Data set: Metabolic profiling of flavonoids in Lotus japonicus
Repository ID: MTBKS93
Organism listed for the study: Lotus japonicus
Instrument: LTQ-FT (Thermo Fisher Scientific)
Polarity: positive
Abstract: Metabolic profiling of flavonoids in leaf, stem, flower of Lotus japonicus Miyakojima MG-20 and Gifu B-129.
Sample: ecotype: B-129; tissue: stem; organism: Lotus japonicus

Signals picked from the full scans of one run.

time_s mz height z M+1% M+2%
1192 530.7044 9.2e3 - - -
1193 269.0963 2.8e4 - - -
1193 423.1687 2.6e4 - - -
1193 547.1803 1.9e4 2 55 -
1193 537.2480 1.2e4 - - -
1193 273.0895 1.1e4 - - -
1193 270.5979 1.1e4 2 39 -
1193 519.2011 8.8e3 - - -
1194 541.1898 3.5e4 1 26 -
1194 621.6983 8.8e3 - - -
1195 543.1760 3.3e4 1 24 -
1195 269.0972 2.3e4 - - -
1195 530.2027 1.4e4 - - -
1195 309.9972 1.3e4 - - -
1195 208.3126 9.4e3 - - -
1195 538.1744 9.0e3 - - -
1195 609.1140 9.0e3 - - -
1196 572.1294 2.6e4 - - -
1196 416.6193 2.0e4 2 34 -
1196 400.6500 1.3e4 - - -
1196 563.1822 3.7e4 - - -
1196 551.6745 2.5e4 - - -
1196 261.1161 2.1e4 - - -
1196 259.6098 1.9e4 - - -
1196 547.1819 1.8e4 - - -
1196 279.0861 1.6e4 - - -
1196 661.2512 1.1e4 - - -
1197 622.1987 1.7e4 - - -
1197 298.0684 1.6e4 - - -
1197 539.1841 8.7e3 - - -
1198 545.6738 2.1e4 - - -
1199 619.1054 9.6e3 - - -
1201 308.0002 1.3e4 - - -
1201 298.0686 1.3e4 - - -
1202 603.1701 9.7e3 - - -
1202 573.1382 8.7e3 - - -
1204 378.0349 2.3e4 - - -
1204 235.1802 1.1e4 - - -
1205 376.0379 2.6e4 - - -
1205 309.9975 1.3e4 - - -
1206 271.1877 1.2e4 - - -
1206 818.9810 8.7e3 - - -
1207 355.1497 1.7e4 - - -
1207 814.9867 1.7e4 1 31 -
1207 308.0004 1.5e4 - - -
1207 812.9894 9.1e3 - - -
1208 546.2765 3.3e4 - - -
1209 271.1876 1.5e4 - - -
1213 249.2058 1.4e4 1 21 -
1216 492.1833 1.3e4 1 24 -
1217 439.1919 9.7e3 1 21 -
1218 444.1473 1.2e4 1 23 15
1221 441.2076 3.1e4 1 19 -
1222 446.1630 2.0e4 1 21 -
1222 308.0003 1.3e4 - - -
1223 249.2057 1.6e4 - - -
1233 271.1877 1.6e4 1 19 -
1233 540.6119 1.1e4 - - -
1236 308.0004 1.4e4 - - -
1236 350.1435 1.1e4 - - -
1237 235.1802 1.5e4 - - -
1239 271.1877 1.8e4 - - -
1240 350.1444 2.5e4 1 14 -
1240 249.2058 1.5e4 - - -
1241 355.0998 3.2e4 1 13 -
1249 308.0004 1.3e4 - - -
1249 309.9975 1.3e4 - - -
1250 450.1604 1.3e4 - - -
1250 455.1157 1.1e4 1 25 -
1250 533.0584 9.0e3 - - -
1252 271.1878 1.8e4 - - -
1255 436.1746 8.9e3 - - -
1264 249.2058 1.6e4 1 19 -
1266 235.1803 1.6e4 1 16 -
1267 308.0004 1.5e4 - - -
1268 455.1869 9.8e3 - - -
1272 417.1501 2.7e4 1 17 -
1280 353.0837 1.6e4 - - -
1280 309.9975 1.3e4 - - -
1282 348.1288 1.0e4 - - -
1282 715.1162 9.9e3 1 26 -
1283 745.1492 9.9e3 1 34 -
1283 683.1788 9.6e3 1 33 -
1284 439.1920 3.0e4 1 20 -
1284 444.1474 2.9e4 1 23 -
1284 353.0841 2.3e4 1 14 -
1285 378.0349 2.3e4 - - -
1285 271.1878 2.0e4 - - -
1286 487.1419 1.6e4 1 22 -
1287 482.1866 1.2e4 1 23 -
1291 260.1127 1.1e4 - - -
1292 942.3072 1.5e4 1 31 -
1292 947.2624 1.4e4 1 43 -
1292 436.1746 8.9e3 - - -
1293 309.9974 1.2e4 - - -
1295 235.1803 1.5e4 - - -
1299 309.9975 1.3e4 - - -
1307 271.1878 1.8e4 - - -
1314 376.0379 2.4e4 1 19 -
1314 309.9974 1.6e4 - - -
1314 819.9851 1.2e4 - - -
1314 492.2324 1.1e4 - - -
1314 1118.7204 1.1e4 - - -
1315 308.0003 1.5e4 - - -
1315 374.1695 1.1e4 2 34 -
1315 1108.2903 8.8e3 1 44 -
1317 812.9895 2.7e4 1 32 -
1317 820.9779 1.2e4 1 30 -
1317 540.9464 9.8e3 - - -
1318 818.9810 3.6e4 - - -
1320 309.9975 1.3e4 1 23 36
1324 249.2058 1.6e4 1 16 -
1324 378.0349 2.4e4 - - -
1325 235.1803 1.6e4 1 15 -
1330 370.2921 9.4e3 - - -
1331 516.2660 8.6e3 1 24 -
1334 1222.7825 1.0e4 1 80 -
1336 370.2950 3.1e4 1 24 -
1336 812.9897 1.2e4 - - -
1342 309.9974 1.1e4 - - -
1343 500.1759 2.5e4 1 25 -
1343 505.1313 1.7e4 1 26 -
1348 309.9974 1.1e4 - - -
1350 271.1877 1.4e4 - - -
1351 385.1466 9.4e3 1 21 -
1355 249.2058 1.6e4 - - -
1355 309.9974 1.5e4 1 12 -
1356 561.8391 9.5e3 - - -
1357 235.1803 1.4e4 - - -
1358 464.2170 9.0e3 - - -
1359 812.9896 1.8e4 1 40 -
1359 456.1431 1.0e4 1 28 -
1360 480.9837 8.7e3 - - -
1361 607.2017 1.4e4 1 26 -
1361 757.2178 1.2e4 1 44 -
1363 412.1639 2.7e4 - - -
1363 573.2498 2.5e4 1 21 -
1364 578.2052 1.9e4 - - -
1364 737.1705 1.8e4 1 52 -
1365 378.0349 2.5e4 - - -
1365 555.2121 1.4e4 - - -
1366 672.7673 1.0e4 2 61 -
1367 414.1369 2.0e4 - - -
1367 549.7108 1.6e4 - - -
1367 680.7694 1.4e4 2 69 -
1367 275.1059 1.2e4 - - -
1367 810.3907 1.0e4 1 51 -
1367 424.1748 9.5e3 - - -
1367 614.1709 9.3e3 - - -
1368 545.2212 3.3e4 1 22 -
1368 550.1987 2.9e4 2 49 -
1368 567.2136 2.6e4 - - -
1368 808.3283 1.6e4 - - -
1368 275.1047 1.4e4 - - -
1368 626.2300 1.3e4 2 59 -
1368 684.7669 1.1e4 2 82 -
1368 277.1028 9.3e3 - - -
1368 587.2200 8.9e3 - - -
1369 424.6442 3.1e4 - - -
1369 261.6249 2.5e4 - - -
1369 271.1115 2.4e4 - - -
1369 534.2340 2.1e4 2 47 -
1369 425.6435 2.1e4 2 50 -
1369 280.1580 1.9e4 - - -
1369 272.6159 1.6e4 - - -
1369 595.1441 1.5e4 - - -
1369 553.7064 1.4e4 - - -
1369 325.1367 1.0e4 - - -
1369 271.3637 9.8e3 - - -
1369 260.1124 9.6e3 - - -
1370 612.1737 1.8e4 - - -
1370 411.6568 1.6e4 2 34 -
1370 803.3439 1.2e4 2 63 -
1370 249.2058 1.2e4 - - -
1370 419.6425 1.2e4 2 51 -
1371 261.6224 1.3e4 2 30 -
1371 271.3625 1.1e4 - - -
1371 494.1447 9.0e3 - - -
1372 551.2114 2.8e4 2 40 -
1372 554.1957 2.2e4 2 54 -
1372 549.2115 1.9e4 - - -
1372 425.1455 1.5e4 - - -
1372 899.2019 1.3e4 - - -
1372 300.0841 1.3e4 - - -
1372 325.1127 1.2e4 - - -
1372 552.2070 1.1e4 - - -
1372 419.1501 1.0e4 - - -
1372 625.7297 9.4e3 - - -
1372 277.1038 9.2e3 2 51 -
1373 271.1122 1.9e4 2 22 -
1373 528.1891 1.4e4 - - -
1374 468.1454 1.4e4 - - -
1374 304.6421 1.1e4 2 46 -
1375 547.2375 8.8e3 - - -
1376 308.0004 1.6e4 - - -
1376 623.2494 1.2e4 - - -
1376 553.2172 1.0e4 - - -
1377 461.6563 1.3e4 - - -
1377 549.1009 1.0e4 - - -
1377 631.2356 8.9e3 - - -
1378 383.0898 2.3e4 1 17 -
1378 284.1071 1.9e4 - - -
1378 599.7012 1.8e4 2 43 -
1378 304.6406 1.6e4 - - -
1378 685.3020 1.1e4 - - -
1379 249.2059 1.8e4 - - -
1379 371.6006 9.5e3 - - -
1379 500.6745 9.5e3 - - -
1380 461.1546 3.0e4 - - -
1380 464.1761 2.1e4 1 18 -
1380 309.9975 1.6e4 - - -
1380 378.1333 1.3e4 - - -
1381 446.1630 3.2e4 1 17 -
1381 738.2447 1.4e4 - - -
1381 469.0317 1.1e4 - - -
1381 510.6467 1.1e4 - - -
1381 639.2603 1.0e4 - - -
1382 308.0004 1.5e4 - - -
1382 380.0320 8.9e3 - - -
1382 869.3364 8.9e3 - - -
1383 814.9868 2.9e4 1 36 107
1383 818.9810 1.5e4 1 38 38
1383 812.9895 1.1e4 1 28 -
1387 235.1803 1.8e4 - - -
1388 308.0003 1.2e4 - - -
1389 249.2058 1.9e4 1 14 -
1389 271.1875 1.7e4 - - -
1390 474.1653 2.4e4 - - -
1392 496.1548 1.2e4 1 20 -
1392 237.0874 1.2e4 2 26 -
1393 271.1877 1.8e4 1 17 -
1393 237.0864 1.5e4 2 20 -
1398 789.2076 1.8e4 1 35 -
1399 235.1803 1.7e4 - - -
1400 431.2249 2.1e4 1 25 -
1402 737.1704 1.0e4 1 40 -
1404 308.0004 1.4e4 - - -
1406 271.1877 1.9e4 1 18 -
1406 309.9973 1.3e4 - - -
1411 416.1525 2.8e4 1 14 -
1412 411.1971 3.7e4 1 16 -
1412 309.9974 1.4e4 - - -
1414 596.2544 2.6e4 1 28 -
1416 601.2098 2.1e4 1 25 -
1418 409.2430 1.8e4 1 22 -
1418 309.9974 1.3e4 - - -
1420 376.0379 2.4e4 - - -
1420 431.2249 9.9e3 - - -
1422 271.1877 2.0e4 - - -
1423 309.9974 1.3e4 - - -
1428 378.0349 2.4e4 - - -
1430 308.0003 1.4e4 - - -
1430 309.9974 1.4e4 - - -
1433 446.1630 1.2e4 1 18 -
1433 271.1877 2.1e4 - - -
1433 441.2076 1.9e4 1 17 -
1439 376.0379 2.4e4 - - -
1439 625.1758 2.1e4 1 25 -
1441 595.1442 1.7e4 1 37 -
1443 899.2015 1.9e4 1 46 13
1444 790.6814 2.0e4 3 101 -
1446 773.2128 2.1e4 1 36 -
1446 235.1803 1.7e4 1 11 -
1449 249.2057 1.8e4 - - -
1453 540.6119 9.1e3 - - -
1454 235.1801 1.8e4 - - -
1457 376.0378 2.4e4 - - -
1458 249.2058 1.6e4 1 16 -
1458 568.2959 1.6e4 1 33 -
1458 573.2513 1.2e4 1 26 -
1459 635.1258 9.7e3 - - -
1466 235.1803 1.8e4 - - -
1466 271.1878 2.0e4 - - -
1466 308.0004 1.3e4 - - -
1468 795.1944 2.5e4 1 37 -
1468 537.1262 8.7e3 - - -
1469 505.1888 3.6e4 1 17 -
1470 308.0004 1.4e4 - - -
1471 376.0378 2.3e4 - - -
1471 413.1413 1.4e4 - - -
1471 309.9974 1.3e4 - - -
1473 235.1803 1.8e4 - - -
1477 309.9974 1.4e4 1 15 -
1478 249.2058 1.9e4 1 21 -
1482 813.2913 1.2e4 - - -
1483 543.2181 1.4e4 - - -
1485 411.2487 1.5e4 - - -
1486 637.2234 2.1e4 1 62 -
1486 667.1958 2.0e4 1 37 -
1486 1305.7824 1.9e4 1 67 -
1486 675.1895 1.7e4 1 28 54
1486 632.2496 1.1e4 2 57 -
1486 674.1903 8.7e3 - - -
1487 206.1003 1.2e4 - - -
1487 611.3166 9.8e3 - - -
1487 598.2597 9.2e3 - - -
1487 548.1870 8.9e3 - - -
1488 579.2178 1.1e4 - - -
1488 207.7375 9.9e3 - - -
1489 737.1704 2.2e4 1 44 -
1489 661.1544 1.4e4 - - -
1489 601.2595 1.2e4 - - -
1489 889.2104 1.1e4 1 57 -
1489 304.6404 1.1e4 2 35 -
1489 687.2388 9.9e3 - - -
1490 311.6018 2.3e4 2 29 -
1490 312.1060 1.6e4 - - -
1490 309.9975 1.5e4 - - -
1490 877.2859 1.5e4 1 40 -
1490 671.2439 1.3e4 - - -
1490 308.0004 1.3e4 - - -
1490 637.1866 8.9e3 - - -
1491 725.2393 2.2e4 1 31 -
1491 677.1269 1.2e4 - - -
1491 859.2115 1.1e4 - - -
1491 441.0935 1.1e4 - - -
1493 436.1447 1.4e4 - - -
1493 817.2651 1.1e4 1 40 -
1493 207.7351 9.2e3 3 47 -
1494 825.2914 3.5e4 1 39 -
1494 550.2027 1.4e4 - - -
1495 584.1581 1.2e4 - - -
1496 325.6201 9.9e3 2 31 -
1496 309.9975 9.5e3 - - -
1498 205.0971 2.7e4 - - -
1498 464.1760 1.5e4 - - -
1498 796.2765 1.3e4 - - -
1499 687.2756 1.0e4 - - -
1499 614.1685 9.6e3 - - -
1502 305.5805 3.0e4 - - -
1502 613.1664 1.9e4 - - -
1502 305.5780 1.3e4 - - -
1505 757.3746 3.0e4 1 41 -
1505 378.0349 2.6e4 1 22 36
1505 569.2337 2.2e4 1 24 -
1506 376.0379 2.4e4 - - -
1506 271.1878 2.2e4 1 18 -
1507 570.3118 2.2e4 1 22 -
1507 235.1803 1.7e4 1 11 -
1508 575.2670 2.0e4 1 28 -
1509 387.1260 3.6e4 1 17 -
1509 576.1490 2.2e4 1 26 -
1509 382.1706 1.6e4 1 16 -
1510 376.0379 2.6e4 - - -
1512 930.2435 1.2e4 1 38 -
1514 308.0004 1.5e4 - - -
1515 737.1705 2.3e4 - - -
1516 411.0896 2.5e4 1 16 -
1517 406.1342 3.7e4 1 18 -
1521 235.1802 1.8e4 - - -
1522 378.0348 2.6e4 - - -
1522 309.9975 1.5e4 - - -
1525 540.6120 1.3e4 - - -
1528 351.1049 1.4e4 1 20 -
1528 540.9465 8.8e3 - - -
1532 308.0004 1.6e4 1 19 -
1533 814.9869 2.9e4 - - -
1533 378.0349 2.9e4 - - -
1533 413.0167 2.4e4 1 13 55
1533 817.9877 1.1e4 - - -
1533 417.0123 9.6e3 - - -
1534 389.0502 3.5e4 1 16 -
1534 483.2070 1.3e4 1 20 -
1535 249.2058 2.1e4 - - -
1535 404.0147 1.3e4 - - -
1536 376.0379 2.8e4 1 20 -
1536 235.1803 1.9e4 1 21 -
1536 718.2911 1.6e4 1 35 -
1536 368.0950 1.1e4 - - -
1536 723.2464 1.0e4 - - -
1536 380.0320 8.7e3 - - -
1537 816.9840 2.8e4 - - -
1537 363.1397 1.9e4 1 19 -
1537 818.9811 1.5e4 1 40 -
1537 812.9897 1.3e4 1 31 -
1537 815.9906 9.0e3 - - -
1538 309.9975 1.5e4 - - -
1538 1118.7208 1.2e4 1 62 -
1540 436.1448 2.9e4 1 19 -
1541 323.0736 1.9e4 - - -
1541 441.1002 1.8e4 1 21 -
1541 318.1182 1.2e4 1 17 -
1542 883.2069 2.8e4 1 44 -
1542 455.1157 2.5e4 1 17 -
1542 309.9975 1.4e4 - - -
1542 419.1182 1.3e4 - - -
1542 514.0864 9.8e3 - - -
1542 380.0320 9.4e3 - - -
1543 304.6406 9.3e3 2 36 -
1544 382.1707 2.3e4 - - -
1544 347.1335 9.1e3 - - -
1546 249.2058 1.9e4 - - -
1549 271.1876 2.0e4 - - -
1549 411.1987 1.2e4 - - -
1550 444.2073 2.5e4 1 20 -
1551 449.1627 1.2e4 - - -
1551 575.2670 8.7e3 1 29 -
1552 530.2817 2.2e4 1 29 -
1555 538.1763 1.1e4 1 24 -
1556 565.2487 2.7e4 - - -
